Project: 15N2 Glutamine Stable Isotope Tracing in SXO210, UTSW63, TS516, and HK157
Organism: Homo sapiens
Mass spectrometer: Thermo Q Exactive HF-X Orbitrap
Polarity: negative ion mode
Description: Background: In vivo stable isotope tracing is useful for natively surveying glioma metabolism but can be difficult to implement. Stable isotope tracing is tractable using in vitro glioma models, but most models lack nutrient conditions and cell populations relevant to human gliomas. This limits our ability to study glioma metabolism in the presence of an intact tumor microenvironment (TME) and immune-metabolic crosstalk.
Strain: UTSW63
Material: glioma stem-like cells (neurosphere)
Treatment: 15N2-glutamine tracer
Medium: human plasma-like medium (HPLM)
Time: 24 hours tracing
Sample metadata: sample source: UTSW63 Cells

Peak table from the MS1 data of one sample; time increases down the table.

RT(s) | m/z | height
502 | 189.989 | 4.8e4
502 | 280.957 | 4.8e4
502 | 221.066 | 3.8e4
502 | 237.012 | 3.8e4
502 | 538.860 | 3.7e4
502 | 131.071 | 3.1e4
503 | 164.011 | 5.7e5
503 | 96.977 | 7.8e4
503 | 335.902 | 5.0e4
503 | 186.933 | 3.1e4
503 | 238.994 | 2.7e4
505 | 291.083 | 2.8e5
505 | 366.986 | 2.4e5
505 | 276.098 | 1.1e5
505 | 433.015 | 8.9e4
505 | 448.989 | 7.4e4
505 | 260.917 | 5.0e4
505 | 316.879 | 4.7e4
505 | 169.098 | 4.3e4
505 | 141.013 | 3.7e4
505 | 314.928 | 3.5e4
505 | 257.078 | 3.2e4
505 | 326.187 | 3.2e4
505 | 530.992 | 3.1e4
505 | 270.935 | 3.1e4
505 | 277.184 | 2.8e4
506 | 351.012 | 4.1e5
506 | 232.924 | 3.3e5
506 | 218.067 | 1.2e5
506 | 276.931 | 1.0e5
506 | 170.046 | 9.3e4
506 | 162.982 | 5.8e4
506 | 333.023 | 5.1e4
506 | 211.931 | 4.9e4
506 | 234.921 | 4.6e4
506 | 303.003 | 4.1e4
506 | 309.170 | 4.0e4
506 | 229.083 | 3.9e4
506 | 115.920 | 3.9e4
506 | 270.942 | 3.6e4
506 | 338.895 | 3.3e4
506 | 292.946 | 3.3e4
506 | 201.040 | 2.7e4
506 | 156.965 | 2.6e4
507 | 210.931 | 4.5e5
507 | 173.957 | 2.4e5
507 | 116.972 | 2.2e5
507 | 215.067 | 1.9e5
507 | 134.046 | 1.8e5
507 | 346.993 | 1.7e5
507 | 155.947 | 6.6e4
507 | 259.920 | 6.5e4
507 | 119.059 | 5.5e4
507 | 339.927 | 5.4e4
507 | 337.898 | 5.1e4
507 | 418.901 | 4.6e4
507 | 159.015 | 4.5e4
507 | 310.902 | 3.8e4
507 | 237.049 | 3.6e4
507 | 440.883 | 3.6e4
507 | 200.912 | 3.5e4
507 | 396.865 | 2.8e4
508 | 340.924 | 1.6e5
508 | 174.954 | 1.6e5
508 | 313.053 | 1.3e5
508 | 344.958 | 6.5e4
508 | 356.898 | 6.3e4
508 | 292.891 | 6.2e4
508 | 318.921 | 6.2e4
508 | 344.005 | 5.9e4
508 | 233.924 | 4.8e4
508 | 101.079 | 4.1e4
508 | 143.991 | 3.6e4
508 | 280.903 | 3.5e4
508 | 328.984 | 3.5e4
508 | 119.947 | 3.4e4
508 | 275.935 | 3.4e4
508 | 378.880 | 3.2e4
508 | 263.012 | 3.1e4
508 | 192.911 | 2.8e4
508 | 335.035 | 2.7e4
509 | 262.955 | 1.5e5
509 | 246.981 | 1.4e5
509 | 132.923 | 9.2e4
509 | 456.857 | 5.2e4
509 | 302.890 | 5.2e4
509 | 212.928 | 4.1e4
509 | 286.973 | 3.9e4
509 | 172.953 | 3.6e4
509 | 225.007 | 3.0e4
511 | 220.887 | 9.1e4
511 | 254.961 | 8.4e4
511 | 171.139 | 6.0e4
511 | 156.944 | 4.1e4
512 | 128.010 | 2.5e5
512 | 144.066 | 1.5e5
512 | 173.045 | 9.5e4
512 | 288.909 | 9.3e4
512 | 217.083 | 7.8e4
512 | 311.000 | 6.6e4
512 | 129.032 | 5.6e4
512 | 224.807 | 4.3e4
512 | 174.962 | 3.6e4
512 | 118.051 | 3.5e4
512 | 158.082 | 2.7e4
513 | 145.050 | 1.7e5
513 | 179.014 | 1.4e5
513 | 272.883 | 1.2e5
513 | 163.061 | 1.1e5
513 | 320.075 | 5.3e4
513 | 231.062 | 4.5e4
513 | 93.009 | 4.4e4
513 | 408.003 | 3.6e4
513 | 90.010 | 3.3e4
513 | 88.988 | 2.8e4
513 | 261.996 | 2.7e4
514 | 222.015 | 5.5e5
514 | 300.049 | 1.9e5
514 | 197.970 | 1.3e5
514 | 304.018 | 1.1e5
514 | 318.986 | 1.1e5
514 | 301.046 | 1.0e5
514 | 275.125 | 1.0e5
514 | 281.031 | 1.0e5
514 | 99.045 | 9.7e4
514 | 321.962 | 8.0e4
514 | 161.993 | 7.4e4
514 | 265.019 | 6.4e4
514 | 176.983 | 5.7e4
514 | 199.967 | 4.1e4
514 | 213.944 | 3.8e4
514 | 172.915 | 3.5e4
514 | 248.057 | 3.0e4
514 | 96.960 | 2.9e4
514 | 87.020 | 2.9e4
514 | 155.071 | 2.9e4
514 | 126.002 | 2.9e4
514 | 199.134 | 2.8e4
514 | 127.040 | 2.8e4
514 | 269.212 | 2.7e4
515 | 217.989 | 3.0e5
515 | 295.966 | 2.6e5
515 | 261.072 | 2.4e5
515 | 303.012 | 1.9e5
515 | 235.953 | 1.6e5
515 | 237.989 | 1.4e5
515 | 286.912 | 1.3e5
515 | 326.000 | 1.3e5
515 | 239.016 | 1.1e5
515 | 319.991 | 7.9e4
515 | 243.996 | 6.5e4
515 | 313.931 | 4.9e4
515 | 342.996 | 4.5e4
515 | 243.062 | 4.1e4
515 | 141.048 | 3.8e4
515 | 321.974 | 3.6e4
515 | 260.088 | 3.4e4
515 | 400.989 | 3.0e4
516 | 341.973 | 1.5e5
516 | 140.042 | 7.6e4
516 | 121.004 | 5.2e4
516 | 403.911 | 5.1e4
516 | 164.979 | 4.5e4
516 | 362.951 | 3.3e4
516 | 346.976 | 3.1e4
516 | 224.989 | 2.9e4
516 | 317.948 | 2.7e4
518 | 253.050 | 1.5e5
518 | 165.058 | 6.7e4
518 | 357.947 | 6.2e4
518 | 254.047 | 5.7e4
518 | 259.970 | 4.6e4
518 | 143.021 | 4.0e4
518 | 164.035 | 3.6e4
519 | 116.959 | 7.1e4
519 | 73.041 | 3.7e4
519 | 333.971 | 3.5e4
520 | 175.025 | 5.2e4
520 | 251.032 | 4.5e4
520 | 603.111 | 4.3e4
520 | 187.097 | 4.3e4
520 | 127.001 | 4.0e4
520 | 107.996 | 3.6e4
520 | 300.005 | 3.5e4
520 | 139.938 | 3.1e4
521 | 130.051 | 4.5e5
521 | 171.006 | 1.6e5
521 | 179.050 | 5.6e4
521 | 93.034 | 3.3e4
522 | 217.029 | 5.9e5
522 | 134.047 | 1.3e5
522 | 337.023 | 1.2e5
522 | 205.052 | 7.3e4
522 | 315.060 | 7.3e4
522 | 411.000 | 5.9e4
522 | 437.037 | 5.9e4
522 | 119.010 | 5.8e4
522 | 202.026 | 5.4e4
522 | 174.051 | 5.3e4
522 | 478.042 | 4.5e4
522 | 299.965 | 3.2e4
522 | 139.015 | 2.8e4
523 | 282.033 | 2.0e5
523 | 221.012 | 1.4e5
523 | 316.038 | 1.4e5
523 | 224.805 | 1.3e5
523 | 395.026 | 9.9e4
523 | 174.033 | 5.9e4
523 | 96.977 | 5.3e4
524 | 367.105 | 3.3e5
524 | 261.059 | 2.1e5
524 | 183.016 | 1.7e5
524 | 125.024 | 1.3e5
524 | 181.015 | 1.1e5
524 | 165.013 | 8.3e4
524 | 355.034 | 8.1e4
524 | 366.109 | 7.4e4
524 | 168.031 | 5.9e4
524 | 199.030 | 5.0e4
526 | 185.010 | 4.3e5
526 | 131.048 | 3.9e5
526 | 115.003 | 2.5e5
526 | 196.022 | 2.3e5
526 | 156.030 | 1.8e5
526 | 89.037 | 1.3e5
526 | 99.009 | 1.1e5
526 | 294.000 | 1.1e5
526 | 278.025 | 9.5e4
526 | 137.996 | 8.9e4
526 | 412.073 | 7.3e4
526 | 211.996 | 7.0e4
526 | 526.077 | 6.7e4
526 | 570.041 | 6.4e4
526 | 78.761 | 6.4e4
526 | 265.083 | 4.7e4
526 | 397.044 | 4.6e4
526 | 428.047 | 4.6e4
526 | 284.029 | 4.4e4
526 | 86.000 | 4.2e4
526 | 182.964 | 3.3e4
526 | 153.017 | 2.9e4
526 | 93.009 | 2.7e4
527 | 114.019 | 4.0e5
527 | 167.997 | 2.6e5
527 | 112.040 | 2.2e5
527 | 329.987 | 1.7e5
527 | 271.051 | 1.7e5
527 | 222.015 | 1.0e5
527 | 259.022 | 6.1e4
527 | 72.009 | 5.8e4
527 | 243.098 | 4.5e4
527 | 253.992 | 4.2e4
527 | 211.026 | 4.1e4
527 | 255.238 | 3.2e4
527 | 77.628 | 3.2e4
528 | 192.018 | 2.9e5
528 | 360.010 | 1.9e5
528 | 174.047 | 1.4e5
528 | 261.109 | 1.3e5
528 | 224.806 | 1.2e5
528 | 351.969 | 1.1e5
528 | 131.035 | 1.0e5
528 | 367.943 | 7.0e4
528 | 335.995 | 6.9e4
528 | 438.984 | 6.6e4
528 | 345.961 | 5.7e4
528 | 230.032 | 5.4e4
528 | 309.987 | 5.4e4
528 | 198.958 | 5.1e4
528 | 199.134 | 3.7e4
529 | 174.084 | 3.6e5
529 | 247.984 | 2.6e5
529 | 273.038 | 2.4e5
529 | 124.040 | 1.7e5
529 | 288.005 | 1.6e5
529 | 314.013 | 1.5e5
529 | 120.981 | 1.0e5
529 | 421.064 | 9.4e4
529 | 122.033 | 7.3e4
529 | 311.976 | 7.1e4
529 | 443.046 | 6.2e4
529 | 175.081 | 6.0e4
529 | 112.051 | 4.9e4
529 | 343.972 | 4.0e4
529 | 118.992 | 3.4e4
530 | 221.060 | 4.0e5
530 | 446.050 | 2.9e5
530 | 323.028 | 2.9e5
530 | 445.053 | 2.5e5
530 | 315.147 | 1.9e5
530 | 447.046 | 6.0e4
530 | 119.059 | 5.8e4
530 | 243.042 | 4.9e4
530 | 169.031 | 4.7e4
531 | 613.140 | 9.2e4
531 | 322.044 | 7.2e4
531 | 614.136 | 7.0e4
531 | 378.974 | 5.9e4
531 | 159.030 | 5.6e4
531 | 101.042 | 4.5e4
531 | 563.068 | 3.9e4
531 | 80.964 | 3.2e4
531 | 155.009 | 3.1e4
531 | 345.999 | 3.0e4
531 | 494.046 | 2.9e4
533 | 194.905 | 5.2e5
533 | 356.992 | 4.6e5
533 | 629.052 | 3.8e5
533 | 374.978 | 1.4e5
533 | 303.530 | 9.7e4
533 | 390.953 | 8.8e4
533 | 213.018 | 6.6e4
533 | 711.046 | 5.0e4
533 | 247.093 | 5.0e4
533 | 277.184 | 4.5e4
533 | 308.072 | 3.5e4
533 | 185.154 | 3.4e4
533 | 382.550 | 3.4e4
533 | 148.015 | 3.2e4
533 | 394.948 | 2.8e4
533 | 255.238 | 2.7e4
534 | 628.056 | 4.9e5
534 | 644.030 | 2.2e5
534 | 325.184 | 1.8e5
534 | 645.027 | 1.7e5
534 | 376.975 | 1.1e5
534 | 666.012 | 1.1e5
534 | 651.035 | 1.0e5
534 | 667.009 | 9.7e4
534 | 307.079 | 7.7e4
534 | 190.035 | 7.4e4
534 | 335.902 | 7.0e4
534 | 710.047 | 6.7e4
534 | 297.153 | 5.8e4
534 | 103.040 | 5.7e4
534 | 119.031 | 5.1e4
534 | 237.091 | 4.7e4
534 | 392.949 | 4.4e4
534 | 233.078 | 4.3e4
534 | 342.956 | 4.2e4
534 | 173.082 | 2.7e4
535 | 246.968 | 4.5e5
535 | 324.945 | 4.0e5
535 | 336.898 | 2.6e5
535 | 265.148 | 2.2e5
535 | 341.999 | 1.4e5
535 | 139.007 | 1.2e5
535 | 174.947 | 1.1e5
535 | 650.038 | 1.1e5
535 | 228.957 | 9.3e4
535 | 351.997 | 7.8e4
535 | 333.971 | 7.7e4
535 | 119.011 | 6.1e4
535 | 168.948 | 5.7e4
535 | 339.200 | 5.2e4
535 | 396.865 | 4.5e4
535 | 402.922 | 4.1e4
535 | 299.965 | 4.0e4
535 | 194.013 | 3.3e4
535 | 144.992 | 2.8e4
536 | 234.062 | 6.2e4
536 | 630.051 | 5.3e4
536 | 467.960 | 4.5e4
536 | 409.975 | 3.6e4
536 | 408.899 | 3.4e4
536 | 127.040 | 3.4e4
536 | 88.988 | 3.3e4
537 | 369.982 | 3.5e5
537 | 347.003 | 3.1e5
537 | 116.928 | 2.0e5
537 | 385.957 | 1.9e5
537 | 348.998 | 1.4e5
537 | 208.065 | 1.3e5
537 | 311.168 | 1.2e5
537 | 188.056 | 7.0e4
537 | 219.062 | 6.1e4
537 | 368.985 | 5.7e4
537 | 172.998 | 5.5e4
537 | 748.016 | 3.8e4
537 | 275.935 | 3.7e4
537 | 319.114 | 2.8e4
538 | 115.999 | 3.0e5
538 | 189.051 | 2.4e5
538 | 217.046 | 8.0e4
538 | 384.960 | 4.7e4
538 | 451.986 | 4.3e4
538 | 126.002 | 2.7e4
540 | 229.012 | 5.5e4
540 | 145.062 | 3.3e4
540 | 225.007 | 3.1e4
541 | 251.003 | 1.1e5
541 | 328.980 | 9.6e4
541 | 172.953 | 3.9e4
541 | 176.056 | 3.0e4
541 | 89.043 | 2.9e4
541 | 236.861 | 2.9e4
542 | 213.005 | 1.8e5
542 | 280.957 | 5.3e4
542 | 80.012 | 3.9e4
542 | 250.007 | 3.8e4
